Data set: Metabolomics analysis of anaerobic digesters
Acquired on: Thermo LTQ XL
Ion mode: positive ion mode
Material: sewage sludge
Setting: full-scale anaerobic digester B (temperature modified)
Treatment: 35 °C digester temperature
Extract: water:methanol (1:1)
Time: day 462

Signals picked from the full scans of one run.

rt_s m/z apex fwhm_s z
865 322.990 1.8e4 25 -
865 375.016 1.5e4 12 -
865 166.051 1.4e4 12 -
865 444.923 1.3e4 13 -
865 448.920 1.1e4 11 -
865 193.142 1.1e4 24 -
865 82.026 9.7e3 26 -
866 144.982 7.7e4 12 -
866 233.914 2.9e4 10 -
866 357.989 2.5e4 12 -
866 379.846 1.3e4 6 -
866 377.848 1.2e4 10 -
866 269.965 1.2e4 9 -
866 139.992 1.1e4 11 -
867 183.061 1.1e5 19 1
867 250.941 2.8e4 11 -
867 267.968 1.1e4 9 -
867 186.043 3.0e4 17 -
867 146.094 2.2e4 26 -
867 256.949 1.8e4 12 -
867 326.068 1.7e4 29 -
867 463.305 1.3e4 7 -
867 167.048 1.2e4 13 -
867 212.087 1.2e4 19 -
867 268.103 1.2e4 25 -
867 256.953 9.4e3 13 -
868 165.050 9.2e4 19 -
868 146.980 3.1e4 15 -
868 262.042 2.0e4 9 -
868 203.040 1.4e4 15 -
868 179.035 1.3e4 6 -
868 200.035 1.0e4 4 -
869 202.056 6.2e4 19 -
869 81.988 5.6e4 6 -
869 201.072 3.2e4 16 -
869 77.071 2.3e4 42 -
869 398.976 1.4e4 30 -
869 98.000 1.0e4 19 -
869 309.099 9.8e3 16 -
870 282.013 5.7e4 24 -
870 240.987 1.5e4 16 -
870 225.072 1.2e4 21 -
871 184.045 3.0e5 17 1
871 165.109 2.5e5 8 -
871 124.024 1.8e4 17 -
871 199.001 1.5e4 18 -
871 122.964 9.7e3 4 -
872 301.008 4.7e4 28 -
872 300.024 2.5e4 11 -
872 117.113 1.7e4 27 -
872 185.059 1.7e4 17 -
872 143.018 1.4e4 7 -
872 194.639 1.4e4 19 -
872 139.990 1.4e4 11 -
873 414.321 1.4e4 24 -
874 104.992 3.0e4 16 -
874 140.000 2.5e4 12 -
874 164.171 1.8e4 142 -
874 60.045 1.2e4 15 -
875 165.109 2.7e5 18 -
875 257.968 1.8e4 62 -
875 158.012 2.8e5 7 -
875 146.099 1.7e4 28 -
875 480.279 1.6e4 9 -
875 259.060 1.3e4 5 -
875 258.971 1.1e4 12 -
875 200.064 8.9e3 8 -
876 183.047 2.5e4 28 -
876 107.031 1.0e4 20 -
877 120.966 8.7e4 15 -
877 192.052 1.1e4 25 -
877 318.982 8.2e3 7 -
878 98.975 6.3e4 6 -
878 223.010 1.8e4 43 -
879 200.018 4.9e4 12 -
879 200.030 2.5e4 5 -
879 80.993 1.4e4 68 -
879 286.106 8.6e3 11 -
879 64.016 8.5e3 6 -
880 219.013 8.7e3 6 -
881 200.019 4.2e4 9 -
881 159.999 2.1e4 30 -
881 436.945 1.1e4 10 -
882 164.104 3.2e4 18 -
882 158.985 2.8e4 19 -
882 406.203 7.9e3 6 -
883 98.975 6.7e4 10 -
883 241.528 2.7e4 18 -
883 261.047 1.3e4 45 -
883 199.039 4.2e5 34 1
883 502.373 3.3e4 16 -
883 320.978 2.0e4 35 -
883 279.038 9.2e3 14 -
883 172.907 9.1e3 9 -
884 241.049 8.3e4 49 -
884 377.007 4.9e4 57 -
884 384.082 3.9e4 38 -
884 143.994 1.9e4 21 -
884 370.295 1.5e4 20 -
884 146.099 1.4e4 20 -
